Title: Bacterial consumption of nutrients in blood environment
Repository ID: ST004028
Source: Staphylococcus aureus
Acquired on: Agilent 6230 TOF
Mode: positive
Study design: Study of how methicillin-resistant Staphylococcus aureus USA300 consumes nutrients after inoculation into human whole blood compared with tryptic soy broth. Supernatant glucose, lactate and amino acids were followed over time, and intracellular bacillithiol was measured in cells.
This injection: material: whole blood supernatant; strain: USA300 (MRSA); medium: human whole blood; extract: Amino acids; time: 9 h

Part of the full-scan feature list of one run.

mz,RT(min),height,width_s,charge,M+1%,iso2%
311.138,9.76,1.2e4,54,-,-,-
505.192,9.76,9.3e3,153,-,-,-
123.010,9.78,3.8e4,37,-,-,-
124.076,9.78,2.4e4,37,-,-,-
443.332,9.78,1.5e4,37,-,-,-
112.891,9.78,1.3e4,37,-,-,-
217.102,9.78,8.3e3,14,-,-,-
110.056,9.78,7.4e3,25,-,-,-
478.835,9.78,6.9e3,37,-,-,-
96.918,9.78,6.7e3,37,-,-,-
146.119,9.80,3.6e4,19,-,-,-
424.296,9.80,1.1e4,61,1,38,-
387.108,9.80,6.6e3,44,-,-,-
157.054,9.81,1.7e4,133,-,-,-
146.108,9.83,3.5e4,15,-,-,-
164.087,9.83,1.9e4,37,-,-,-
90.087,9.83,1.7e4,37,-,-,-
78.087,9.83,1.7e4,37,-,-,-
173.072,9.83,1.6e4,37,-,-,-
108.038,9.83,1.2e4,37,-,-,-
228.147,9.83,7.9e3,14,-,-,-
215.962,9.83,7.0e3,37,-,-,-
394.874,9.83,6.7e3,37,-,-,-
106.089,9.85,2.8e4,42,-,-,-
430.256,9.85,1.1e4,89,-,-,-
182.141,9.85,7.7e3,6,-,-,-
353.136,9.90,7.0e3,39,-,-,-
267.118,9.91,1.5e4,17,-,-,-
269.109,9.91,1.3e4,162,-,-,-
482.305,9.96,8.4e3,18,-,-,-
137.076,9.98,1.3e4,28,-,-,-
230.172,9.98,1.2e4,24,-,-,-
322.192,9.98,7.7e3,19,-,-,-
261.140,9.98,7.3e3,22,-,-,-
508.259,9.98,7.2e3,13,-,-,-
369.247,9.98,6.7e3,18,-,-,-
489.319,10.00,7.3e3,38,-,-,-
300.976,10.01,1.3e4,15,-,-,-
278.995,10.01,9.0e3,15,-,-,-
228.159,10.01,9.0e3,16,-,-,-
